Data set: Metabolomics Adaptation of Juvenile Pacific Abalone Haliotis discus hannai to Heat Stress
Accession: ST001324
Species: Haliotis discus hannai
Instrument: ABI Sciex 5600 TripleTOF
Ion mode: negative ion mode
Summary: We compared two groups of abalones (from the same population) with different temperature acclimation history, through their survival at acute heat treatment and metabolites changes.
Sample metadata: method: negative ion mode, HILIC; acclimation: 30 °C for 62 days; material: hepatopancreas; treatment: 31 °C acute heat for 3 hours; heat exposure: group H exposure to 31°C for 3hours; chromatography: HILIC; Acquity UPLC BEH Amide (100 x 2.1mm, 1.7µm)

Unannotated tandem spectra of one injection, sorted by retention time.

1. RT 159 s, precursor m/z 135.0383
41.998, 0.01; 64.007, 0.03; 65.015, 0.42; 66.009, 0.15; 68.027, 0.01; 92.025, 1.00; 99.927, 0.03; 106.027, 0.03;
133.015, 0.04

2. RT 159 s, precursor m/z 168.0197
52.016, 0.02; 64.008, 0.05; 65.015, 0.24; 66.008, 0.09; 80.025, 0.02; 92.025, 1.00; 97.977, 0.02; 99.926, 0.05;
106.039, 0.02; 108.021, 0.05; 123.039, 0.07; 132.864, 0.23; 133.015, 0.09; 135.031, 0.09

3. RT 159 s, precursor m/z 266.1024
41.999, 0.28; 51.009, 0.12; 59.014, 0.14; 61.988, 0.14; 79.956, 0.12; 80.966, 0.14; 83.021, 0.12; 92.025, 0.14;
96.962, 0.12; 134.046, 1.00; 150.019, 0.56; 162.025, 0.14; 208.019, 0.14; 234.010, 0.14

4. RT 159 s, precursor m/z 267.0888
41.003, 0.05; 42.998, 0.05; 45.001, 0.05; 57.034, 0.05; 57.978, 0.05; 59.016, 0.06; 60.019, 0.05; 61.989, 1.00;
74.024, 0.05; 79.958, 0.11; 92.927, 0.06; 122.981, 0.06; 135.042, 0.11; 151.017, 0.06

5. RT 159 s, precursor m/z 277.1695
70.947, 0.29; 91.054, 0.36; 92.027, 0.14; 95.026, 0.14; 103.053, 0.14; 122.980, 0.21; 126.017, 0.14; 129.104, 0.89;
130.088, 0.78; 135.029, 1.00; 141.109, 0.14; 147.042, 0.21; 164.071, 0.29; 171.010, 0.21

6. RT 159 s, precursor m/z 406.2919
78.917, 0.19; 79.959, 0.09; 92.924, 0.19; 94.986, 0.09; 112.039, 0.09; 122.978, 0.38; 124.006, 0.09; 124.972, 0.09;
134.075, 0.19; 135.034, 0.09; 136.055, 0.09; 137.991, 0.19; 227.204, 1.00; 370.224, 0.38

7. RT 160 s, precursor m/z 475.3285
59.015, 1.00; 61.987, 0.50; 92.929, 0.50; 122.978, 1.00; 124.987, 1.00; 193.060, 0.50; 202.822, 0.50; 207.015, 0.50;
219.041, 0.50; 224.065, 0.50; 227.202, 1.00; 230.999, 1.00; 317.181, 0.50; 347.142, 1.00

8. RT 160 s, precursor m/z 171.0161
65.016, 0.07; 66.011, 0.03; 92.027, 1.00; 106.027, 0.01; 133.016, 0.03; 135.032, 0.73

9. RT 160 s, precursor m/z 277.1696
41.997, 0.16; 91.057, 0.21; 94.978, 0.11; 103.055, 0.55; 122.975, 0.11; 125.012, 0.11; 126.020, 0.11; 129.101, 0.55;
135.032, 1.00; 140.983, 0.11; 147.044, 0.42; 164.073, 0.16; 199.032, 0.16; 241.044, 0.16

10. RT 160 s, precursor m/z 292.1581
43.021, 0.43; 57.980, 0.43; 59.014, 0.43; 96.924, 1.00; 111.024, 0.50; 112.008, 0.50; 122.975, 0.50; 124.003, 1.00;
124.986, 0.50; 129.102, 1.00; 135.032, 0.50; 168.004, 0.50; 232.043, 0.50; 277.161, 0.50

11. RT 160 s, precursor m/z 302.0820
79.955, 0.05; 94.983, 0.02; 96.942, 0.02; 118.054, 0.05; 119.032, 0.02; 122.978, 0.05; 123.978, 0.02; 124.994, 0.05;
134.048, 1.00; 140.962, 0.02; 147.007, 0.02; 176.056, 0.05; 192.030, 0.02; 200.983, 0.02

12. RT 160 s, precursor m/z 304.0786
41.999, 0.25; 59.011, 0.13; 61.987, 0.25; 80.966, 0.25; 92.928, 0.25; 110.024, 0.25; 111.031, 0.13; 112.022, 0.13;
122.980, 0.13; 124.992, 0.13; 134.046, 1.00; 135.027, 0.13; 153.034, 0.13; 201.059, 0.25

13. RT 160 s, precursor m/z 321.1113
46.995, 1.00; 59.016, 0.25; 80.969, 0.25; 85.032, 0.25; 109.062, 0.25; 110.901, 0.50; 124.004, 0.25; 124.992, 0.25;
129.019, 0.25; 134.049, 0.50; 135.034, 0.75; 148.044, 0.50; 167.103, 0.50; 321.107, 0.50

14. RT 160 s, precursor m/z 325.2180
44.999, 0.14; 80.917, 1.00; 85.029, 0.36; 94.923, 0.22; 95.049, 0.14; 97.064, 0.14; 100.040, 0.36; 124.042, 0.14;
127.075, 0.22; 141.094, 0.56; 144.065, 0.51; 169.086, 0.46; 181.123, 0.29; 209.119, 0.22

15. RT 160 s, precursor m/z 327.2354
59.013, 0.10; 80.917, 0.05; 83.052, 0.10; 85.029, 0.08; 100.041, 0.05; 107.037, 0.08; 124.014, 0.05; 130.089, 0.08;
134.051, 1.00; 135.052, 0.90; 171.104, 0.40; 183.137, 0.08; 211.129, 0.27; 229.149, 0.10

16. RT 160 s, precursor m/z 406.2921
79.958, 0.09; 80.967, 0.09; 86.020, 0.09; 95.051, 0.09; 112.046, 0.09; 122.975, 0.18; 123.992, 0.09; 130.078, 0.09;
134.075, 0.18; 135.042, 0.18; 137.989, 0.65; 138.988, 0.18; 227.207, 1.00; 370.219, 0.27

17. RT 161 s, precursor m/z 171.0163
65.016, 0.07; 66.009, 0.02; 92.028, 1.00; 107.037, 0.01; 133.018, 0.02; 135.034, 0.59

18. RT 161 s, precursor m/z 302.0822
79.961, 0.01; 82.027, 0.01; 85.029, 0.01; 92.028, 0.02; 107.034, 0.02; 108.043, 0.02; 110.031, 0.02; 111.019, 0.05;
122.975, 0.01; 134.048, 1.00; 176.060, 0.04; 204.059, 0.04; 243.058, 0.04; 266.086, 0.02

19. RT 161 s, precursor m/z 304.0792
61.988, 0.06; 66.011, 0.03; 79.958, 0.09; 80.964, 0.06; 92.052, 0.03; 92.927, 0.12; 107.037, 0.06; 110.019, 0.06;
111.016, 0.06; 112.023, 0.03; 122.977, 0.09; 124.042, 0.03; 134.046, 1.00; 140.034, 0.03

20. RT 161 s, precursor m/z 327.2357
59.012, 0.07; 60.017, 0.03; 83.049, 0.15; 85.032, 0.03; 97.070, 0.03; 100.037, 0.03; 130.090, 0.06; 134.044, 1.00;
135.049, 0.66; 171.096, 0.09; 183.135, 0.04; 211.134, 0.14; 229.143, 0.22; 267.091, 0.06

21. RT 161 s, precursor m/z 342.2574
79.958, 0.05; 115.092, 0.05; 130.086, 1.00; 134.049, 0.05; 135.047, 0.08; 162.023, 0.05; 183.147, 0.08; 185.160, 0.05;
199.177, 0.26; 206.011, 0.11; 209.164, 0.05; 211.148, 0.29; 228.174, 0.05; 298.250, 0.43

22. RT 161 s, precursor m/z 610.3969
242.075, 0.01; 333.280, 0.02; 335.297, 0.73; 536.361, 0.01; 558.342, 0.02; 560.370, 1.00

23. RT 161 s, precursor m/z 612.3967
122.972, 0.01; 242.080, 0.02; 333.272, 0.01; 335.289, 0.57; 336.296, 0.05; 337.297, 0.07; 558.376, 0.01; 560.370, 1.00;
561.388, 0.02; 562.374, 0.26; 595.264, 0.01; 610.297, 0.01

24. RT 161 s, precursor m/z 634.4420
59.017, 0.03; 122.980, 0.02; 215.130, 0.02; 224.076, 0.02; 335.294, 0.56; 336.299, 0.02; 357.274, 0.03; 359.301, 0.02;
458.257, 0.02; 558.163, 0.02; 560.366, 1.00; 562.378, 0.04; 582.364, 0.09; 584.360, 0.05

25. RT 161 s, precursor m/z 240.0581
42.003, 0.06; 57.037, 0.02; 58.032, 0.24; 61.991, 0.08; 84.045, 0.06; 87.007, 0.04; 100.044, 0.06; 116.055, 0.04;
118.069, 0.04; 125.016, 1.00; 137.015, 0.16; 162.057, 0.04; 181.006, 0.25; 198.036, 0.06

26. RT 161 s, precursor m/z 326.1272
59.014, 0.04; 107.036, 0.01; 134.048, 1.00; 266.088, 0.02

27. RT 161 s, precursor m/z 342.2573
82.065, 0.04; 115.088, 0.10; 122.977, 0.06; 124.994, 0.04; 130.086, 0.92; 134.046, 1.00; 136.006, 0.04; 183.150, 0.08;
185.164, 0.08; 199.180, 0.17; 206.007, 0.06; 211.148, 0.33; 241.180, 0.11; 298.243, 0.41

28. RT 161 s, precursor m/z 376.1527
108.899, 0.67; 115.917, 0.67; 116.049, 0.67; 122.972, 0.67; 130.090, 1.00; 172.037, 0.67; 181.136, 0.67; 188.034, 0.67;
198.036, 0.67; 203.083, 1.00; 240.037, 0.67; 247.068, 0.67; 262.062, 0.67; 290.137, 0.67

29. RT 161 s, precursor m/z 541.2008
79.960, 0.02; 107.038, 0.02; 122.972, 0.04; 124.991, 0.02; 134.046, 1.00; 135.037, 0.02; 271.063, 0.49; 405.121, 0.04;
406.123, 0.66; 453.204, 0.04; 483.266, 0.04; 485.205, 0.04; 505.240, 0.08; 539.487, 0.04

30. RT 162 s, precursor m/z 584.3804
134.046, 0.01; 242.080, 0.02; 307.263, 0.02; 309.279, 0.76; 532.349, 0.04; 532.700, 0.01; 534.355, 1.00; 541.179, 0.01

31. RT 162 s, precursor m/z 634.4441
59.014, 0.03; 152.998, 0.02; 215.122, 0.02; 242.075, 0.04; 309.272, 0.20; 335.292, 0.51; 357.277, 0.08; 359.288, 0.03;
532.324, 0.03; 534.352, 0.61; 560.370, 1.00; 575.335, 0.03; 582.354, 0.17; 584.370, 0.07

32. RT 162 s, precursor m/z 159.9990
42.000, 1.00; 43.021, 0.06; 59.016, 0.06; 60.021, 0.06; 61.989, 0.06; 73.979, 0.26; 74.965, 0.06; 79.960, 0.06;
81.021, 0.06; 84.937, 0.06; 100.929, 0.06; 116.994, 0.06; 117.931, 0.06; 118.034, 0.06

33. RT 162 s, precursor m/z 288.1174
59.015, 0.10; 61.994, 0.05; 71.018, 0.03; 79.955, 0.08; 80.970, 0.05; 92.925, 0.16; 106.983, 0.10; 122.974, 0.05;
124.007, 1.00; 132.077, 0.05; 146.081, 0.05; 152.003, 0.19; 181.006, 0.05; 206.108, 0.05

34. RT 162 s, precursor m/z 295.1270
42.002, 0.19; 44.001, 0.19; 46.998, 0.19; 59.011, 0.56; 63.961, 0.74; 71.012, 0.19; 74.025, 0.37; 79.960, 0.37;
83.012, 0.19; 104.033, 0.56; 108.013, 0.74; 111.022, 1.00; 124.012, 0.37; 288.052, 0.56

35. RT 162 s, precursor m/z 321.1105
46.996, 1.00; 59.013, 0.08; 84.049, 0.08; 98.062, 0.16; 99.054, 0.08; 100.040, 0.08; 110.898, 0.08; 122.062, 0.08;
148.046, 0.56; 172.046, 0.12; 181.093, 0.12; 187.095, 0.20; 229.100, 0.25; 235.095, 0.12

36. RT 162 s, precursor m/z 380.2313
115.089, 0.03; 122.975, 0.08; 130.085, 0.51; 136.027, 0.02; 182.155, 0.03; 183.154, 0.03; 185.166, 0.02; 199.185, 0.05;
200.183, 0.02; 211.144, 0.14; 243.172, 0.02; 298.253, 0.30; 342.237, 1.00; 344.255, 0.06

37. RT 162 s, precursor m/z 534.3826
80.918, 0.04; 122.972, 0.04; 124.970, 0.02; 130.085, 0.07; 168.015, 0.02; 211.146, 0.04; 224.061, 0.05; 242.075, 0.04;
258.051, 0.04; 298.238, 0.04; 309.277, 1.00; 342.242, 0.14; 468.287, 0.04; 498.284, 0.04

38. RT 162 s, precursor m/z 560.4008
78.963, 0.03; 122.977, 0.03; 242.071, 0.06; 273.205, 0.03; 293.178, 0.06; 309.272, 0.23; 333.265, 0.03; 335.292, 1.00;
335.416, 0.06; 342.252, 0.03; 392.128, 0.03; 408.145, 0.03; 500.240, 0.06; 534.355, 0.06

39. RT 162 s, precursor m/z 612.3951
242.086, 0.02; 309.282, 0.08; 331.267, 0.19; 333.270, 0.12; 334.282, 0.02; 335.295, 0.65; 336.296, 0.04; 337.300, 0.05;
534.359, 0.17; 556.332, 0.25; 558.359, 0.15; 560.373, 1.00; 561.369, 0.02; 562.371, 0.21

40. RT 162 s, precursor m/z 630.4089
59.015, 0.03; 78.959, 0.02; 152.996, 0.02; 168.046, 0.02; 224.064, 0.02; 242.091, 0.02; 331.262, 0.82; 335.295, 0.06;
337.302, 0.02; 355.261, 0.16; 556.345, 1.00; 560.367, 0.11; 562.381, 0.02; 580.342, 0.20

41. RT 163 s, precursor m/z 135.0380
41.015, 0.01; 41.999, 0.01; 64.007, 0.04; 65.017, 0.47; 66.010, 0.18; 68.027, 0.01; 92.028, 1.00; 93.011, 0.01;
99.928, 0.08; 106.029, 0.05; 108.024, 0.02; 133.015, 0.05

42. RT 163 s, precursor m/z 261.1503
64.009, 0.06; 65.014, 0.22; 66.010, 0.17; 79.954, 0.06; 92.025, 1.00; 94.978, 0.06; 99.923, 0.06; 106.029, 0.06;
107.036, 0.06; 124.009, 0.11; 124.989, 0.28; 133.013, 0.11; 134.048, 0.22; 135.031, 0.11

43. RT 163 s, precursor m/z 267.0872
59.012, 0.06; 61.991, 0.09; 92.023, 0.03; 100.036, 0.03; 106.041, 0.06; 108.054, 0.03; 134.040, 0.33; 135.032, 0.09;
146.042, 0.06; 150.028, 0.06; 151.028, 1.00; 152.041, 0.03; 169.020, 0.03; 177.042, 0.16

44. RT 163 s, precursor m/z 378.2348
115.086, 0.02; 124.006, 0.01; 130.086, 0.59; 181.134, 0.02; 183.149, 0.01; 199.181, 0.02; 211.144, 0.10; 228.172, 0.01;
241.180, 0.02; 288.063, 0.01; 298.248, 0.20; 342.234, 1.00

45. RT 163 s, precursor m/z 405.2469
61.987, 0.05; 79.955, 0.08; 80.962, 0.08; 83.051, 0.08; 130.093, 0.11; 137.986, 0.53; 155.070, 0.14; 185.166, 0.08;
211.150, 0.08; 269.012, 0.08; 298.253, 0.11; 342.234, 0.75; 351.241, 0.08; 369.230, 1.00

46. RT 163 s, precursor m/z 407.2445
59.015, 0.08; 79.956, 0.08; 80.961, 0.08; 83.051, 0.08; 85.026, 0.08; 98.029, 0.08; 99.026, 0.08; 127.079, 0.15;
137.993, 0.15; 139.986, 0.23; 199.125, 0.15; 216.114, 0.15; 369.233, 1.00; 371.239, 0.44

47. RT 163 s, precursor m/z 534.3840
78.961, 0.01; 124.987, 0.01; 168.040, 0.01; 196.028, 0.01; 223.038, 0.01; 224.078, 0.02; 242.075, 0.04; 255.118, 0.01;
258.060, 0.01; 281.245, 0.02; 309.279, 1.00; 369.241, 0.02; 468.274, 0.02; 496.303, 0.02

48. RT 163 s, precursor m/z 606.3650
242.082, 0.01; 307.261, 0.01; 329.244, 0.04; 331.264, 0.68; 532.346, 0.02; 554.322, 0.05; 556.342, 1.00

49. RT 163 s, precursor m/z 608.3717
59.015, 0.01; 242.080, 0.02; 309.279, 0.14; 329.247, 0.02; 331.262, 0.73; 332.265, 0.03; 333.275, 0.12; 534.352, 0.23;
554.325, 0.02; 556.339, 1.00; 557.337, 0.01; 558.349, 0.25

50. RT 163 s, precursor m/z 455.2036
96.047, 0.02; 100.041, 0.03; 109.035, 0.03; 112.048, 0.03; 120.009, 0.03; 122.980, 0.03; 124.047, 0.03; 124.994, 0.02;
126.055, 0.06; 138.057, 0.03; 140.044, 0.02; 141.045, 0.11; 156.067, 1.00; 168.071, 0.08

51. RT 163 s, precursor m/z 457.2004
58.028, 0.03; 59.015, 0.07; 78.961, 0.03; 122.978, 0.10; 124.006, 0.07; 126.058, 0.22; 141.047, 0.10; 156.064, 1.00;
157.064, 0.07; 158.066, 0.07; 190.022, 0.10; 369.319, 0.13; 385.309, 0.19; 413.317, 0.21

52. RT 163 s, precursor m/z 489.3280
43.000, 0.33; 122.977, 0.33; 124.003, 0.33; 124.983, 0.33; 155.045, 0.33; 156.065, 1.00; 159.046, 0.33; 189.074, 0.67;
195.981, 0.33; 202.117, 0.33; 205.098, 0.33; 385.318, 0.67; 413.317, 0.67; 451.331, 0.67

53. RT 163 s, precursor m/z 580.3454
168.042, 0.02; 205.191, 0.02; 224.070, 0.02; 242.080, 0.11; 259.238, 0.02; 303.229, 0.80; 304.239, 0.05; 305.247, 1.00;
331.267, 0.17; 528.311, 0.73; 530.328, 0.93; 556.355, 0.02; 563.218, 0.02; 580.345, 0.02

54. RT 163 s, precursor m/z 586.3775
168.042, 0.01; 242.084, 0.01; 303.237, 0.06; 305.247, 0.06; 307.271, 0.01; 309.277, 0.98; 310.279, 0.05; 311.287, 0.08;
528.311, 0.05; 530.319, 0.08; 534.352, 1.00; 535.353, 0.01; 536.358, 0.17

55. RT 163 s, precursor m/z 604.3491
242.080, 0.02; 285.256, 0.01; 305.244, 0.01; 329.249, 0.79; 552.312, 0.01; 554.325, 1.00

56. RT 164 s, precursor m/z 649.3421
170.057, 0.03; 242.082, 0.03; 285.261, 0.03; 329.249, 0.70; 337.140, 0.03; 352.158, 0.03; 369.176, 0.24; 386.192, 0.04;
397.184, 0.03; 483.214, 0.04; 554.329, 1.00; 595.313, 0.03; 611.405, 0.03; 613.335, 0.89

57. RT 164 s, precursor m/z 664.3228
92.927, 0.77; 94.926, 1.00; 327.167, 0.02; 329.247, 0.02; 369.173, 0.04; 483.155, 0.02; 535.285, 0.02; 554.348, 0.02;
556.332, 0.02; 612.274, 0.04; 613.335, 0.10; 614.275, 0.06; 620.343, 0.04; 628.349, 0.04

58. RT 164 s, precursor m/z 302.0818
61.989, 0.02; 78.959, 0.05; 80.967, 0.05; 87.970, 0.05; 89.969, 0.02; 100.041, 0.02; 104.036, 0.02; 122.980, 0.05;
124.012, 0.02; 134.048, 1.00; 135.996, 0.02; 176.056, 0.02; 204.051, 0.05; 231.025, 0.02

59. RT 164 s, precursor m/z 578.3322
242.082, 0.02; 259.242, 0.01; 303.232, 1.00; 528.311, 0.66

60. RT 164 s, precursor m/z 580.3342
242.080, 0.03; 259.247, 0.01; 303.232, 1.00; 304.239, 0.04; 305.249, 0.13; 528.314, 0.72; 530.325, 0.16

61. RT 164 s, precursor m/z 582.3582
152.998, 0.01; 224.072, 0.01; 242.082, 0.05; 244.082, 0.01; 259.240, 0.01; 303.234, 0.55; 304.236, 0.14; 305.247, 0.55;
306.259, 0.01; 307.263, 1.00; 528.308, 0.48; 529.306, 0.01; 530.315, 0.57; 532.340, 0.94

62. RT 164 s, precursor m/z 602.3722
59.014, 0.03; 152.998, 0.01; 242.080, 0.03; 259.240, 0.01; 283.242, 0.03; 303.232, 1.00; 305.242, 0.01; 307.261, 0.02;
327.228, 0.12; 457.234, 0.01; 528.308, 0.87; 530.315, 0.01; 532.340, 0.02; 552.312, 0.13

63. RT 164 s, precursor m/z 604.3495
242.080, 0.02; 329.249, 0.83; 554.325, 1.00

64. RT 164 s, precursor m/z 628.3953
59.015, 0.02; 242.080, 0.02; 329.249, 0.77; 554.325, 1.00

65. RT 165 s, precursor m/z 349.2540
41.998, 1.00; 59.014, 1.00; 99.001, 0.50; 109.060, 0.50; 115.041, 0.50; 130.082, 0.50; 134.049, 1.00; 142.027, 0.50;
171.065, 0.50; 183.149, 0.50; 195.075, 0.50; 208.055, 0.50; 211.138, 0.50; 228.082, 0.50

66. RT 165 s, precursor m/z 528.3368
78.961, 0.01; 168.042, 0.01; 242.080, 0.02; 259.240, 0.04; 303.232, 1.00

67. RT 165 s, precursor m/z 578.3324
242.077, 0.02; 259.240, 0.01; 303.232, 1.00; 528.308, 0.76

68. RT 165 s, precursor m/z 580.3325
242.082, 0.02; 259.247, 0.01; 303.232, 1.00; 304.231, 0.03; 305.244, 0.09; 528.308, 0.71; 530.315, 0.13

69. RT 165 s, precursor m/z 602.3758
59.013, 0.02; 242.082, 0.02; 259.240, 0.02; 283.242, 0.01; 303.232, 1.00; 305.244, 0.02; 327.230, 0.05; 528.305, 0.82;
530.322, 0.02; 552.302, 0.06

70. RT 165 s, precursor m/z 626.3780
59.015, 0.02; 224.066, 0.02; 242.080, 0.03; 259.238, 0.03; 283.244, 0.05; 303.230, 1.00; 326.217, 0.02; 327.228, 0.37;
457.240, 0.02; 526.658, 0.02; 528.305, 0.99; 552.302, 0.31; 588.304, 0.02; 590.307, 0.05

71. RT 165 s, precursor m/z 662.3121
92.928, 1.00; 94.921, 0.03; 118.966, 0.01; 200.048, 0.03; 303.232, 0.01; 327.228, 0.04; 387.196, 0.01; 528.305, 0.03;
552.309, 0.03; 554.305, 0.03; 582.283, 0.03; 612.305, 0.03; 626.132, 0.03; 626.304, 0.03

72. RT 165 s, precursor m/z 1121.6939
303.234, 0.01; 528.301, 0.24; 578.302, 1.00; 579.310, 0.01; 580.291, 0.01; 1071.645, 0.03

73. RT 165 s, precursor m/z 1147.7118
303.230, 0.02; 528.305, 0.30; 554.315, 0.23; 578.295, 1.00; 579.313, 0.02; 580.305, 0.02; 602.338, 0.01; 604.316, 0.90;
606.318, 0.02; 1071.626, 0.03; 1097.636, 0.06; 1121.627, 0.04

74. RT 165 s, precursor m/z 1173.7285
329.249, 0.01; 528.311, 0.05; 545.234, 0.01; 554.322, 0.21; 555.322, 0.01; 556.329, 0.01; 578.299, 0.22; 602.356, 0.01;
603.325, 0.01; 604.316, 1.00; 606.335, 0.02; 1097.669, 0.04; 1123.661, 0.03; 1147.643, 0.09

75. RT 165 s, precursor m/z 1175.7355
329.244, 0.04; 552.596, 0.02; 554.312, 0.30; 555.322, 0.09; 556.332, 0.09; 602.318, 0.02; 604.313, 0.86; 605.312, 0.44;
606.311, 1.00; 607.353, 0.04; 631.347, 0.04; 1123.666, 0.07; 1125.706, 0.04; 1173.682, 0.09

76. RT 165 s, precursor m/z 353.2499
83.048, 1.00; 96.959, 0.33; 111.018, 0.33; 113.057, 0.33; 145.049, 0.33; 171.109, 0.33; 191.107, 0.33; 193.121, 0.33;
215.054, 0.33; 247.201, 0.67; 250.124, 0.33; 263.210, 0.33; 273.159, 0.33; 309.208, 0.67

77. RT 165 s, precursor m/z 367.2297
43.020, 0.04; 57.035, 0.04; 59.016, 0.04; 79.959, 0.26; 83.053, 0.04; 84.020, 0.09; 85.032, 0.09; 94.978, 0.09;
96.958, 0.04; 122.975, 1.00; 127.075, 0.09; 155.077, 0.09; 224.076, 0.09; 367.229, 0.09

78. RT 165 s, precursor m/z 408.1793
46.999, 0.08; 58.028, 0.06; 87.056, 0.35; 111.055, 0.08; 116.049, 0.08; 129.066, 0.74; 148.041, 1.00; 200.068, 0.64;
230.090, 0.08; 234.096, 0.25; 278.084, 0.08; 295.109, 0.10; 322.163, 0.11; 364.171, 0.08

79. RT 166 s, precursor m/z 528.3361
224.061, 0.01; 242.082, 0.04; 259.240, 0.05; 303.232, 1.00; 408.159, 0.01

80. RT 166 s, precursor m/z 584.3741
41.998, 0.02; 124.007, 0.02; 224.064, 0.04; 242.082, 0.07; 259.245, 0.02; 301.214, 0.04; 303.227, 0.58; 305.254, 0.05;
306.257, 0.02; 307.263, 0.59; 308.267, 0.05; 309.284, 0.82; 532.340, 0.59; 534.349, 1.00

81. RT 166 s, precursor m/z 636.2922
92.928, 1.00; 94.923, 0.30; 122.974, 0.01; 243.087, 0.02; 302.205, 0.01; 307.263, 0.06; 309.277, 0.10; 528.298, 0.02;
532.334, 0.12; 534.355, 0.11; 554.302, 0.02; 584.262, 0.04; 586.285, 0.02; 600.357, 0.02

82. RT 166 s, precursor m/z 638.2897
92.927, 0.14; 94.926, 1.00; 96.920, 0.03; 120.012, 0.02; 122.974, 0.02; 153.000, 0.02; 303.227, 0.02; 501.224, 0.02;
528.288, 0.02; 532.155, 0.02; 534.232, 0.02; 556.229, 0.02; 602.304, 0.03; 638.294, 0.05

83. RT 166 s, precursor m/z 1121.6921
526.291, 0.03; 528.305, 0.20; 576.270, 0.02; 577.279, 0.03; 578.295, 1.00; 579.306, 0.02; 580.298, 0.12; 1071.626, 0.02

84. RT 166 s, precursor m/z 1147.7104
526.281, 0.03; 528.305, 0.22; 554.325, 0.16; 576.283, 0.05; 577.285, 0.06; 578.299, 1.00; 579.303, 0.03; 580.301, 0.05;
604.313, 0.75; 605.312, 0.05; 606.318, 0.10; 1071.645, 0.03; 1097.627, 0.05; 1121.603, 0.07

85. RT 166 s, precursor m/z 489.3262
59.016, 0.50; 79.958, 1.00; 87.011, 0.50; 122.977, 0.50; 127.051, 0.50; 154.020, 0.50; 167.024, 0.50; 195.965, 0.50;
235.112, 0.50; 239.087, 0.50; 309.181, 0.50; 321.108, 0.50; 451.337, 1.00; 453.310, 1.00

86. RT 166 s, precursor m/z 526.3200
168.042, 0.01; 203.179, 0.02; 224.068, 0.01; 242.078, 0.07; 257.226, 0.12; 301.217, 1.00

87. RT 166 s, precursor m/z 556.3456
242.082, 0.01; 281.247, 1.00; 301.217, 0.01; 506.322, 0.69

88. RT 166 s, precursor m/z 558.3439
242.082, 0.01; 281.247, 1.00; 282.250, 0.02; 283.261, 0.04; 506.325, 0.73; 508.326, 0.08

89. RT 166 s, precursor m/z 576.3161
242.080, 0.02; 257.226, 0.04; 301.217, 1.00; 526.291, 0.68

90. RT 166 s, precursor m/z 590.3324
242.076, 0.02; 257.226, 0.05; 301.217, 1.00; 315.229, 0.22; 526.288, 0.72; 540.304, 0.16

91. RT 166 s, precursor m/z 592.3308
168.042, 0.02; 242.078, 0.05; 271.239, 0.03; 293.248, 0.04; 303.225, 0.02; 315.234, 1.00; 316.236, 0.06; 317.246, 0.20;
494.237, 0.02; 510.295, 0.02; 518.323, 0.04; 524.281, 0.02; 540.307, 0.71; 542.322, 0.25
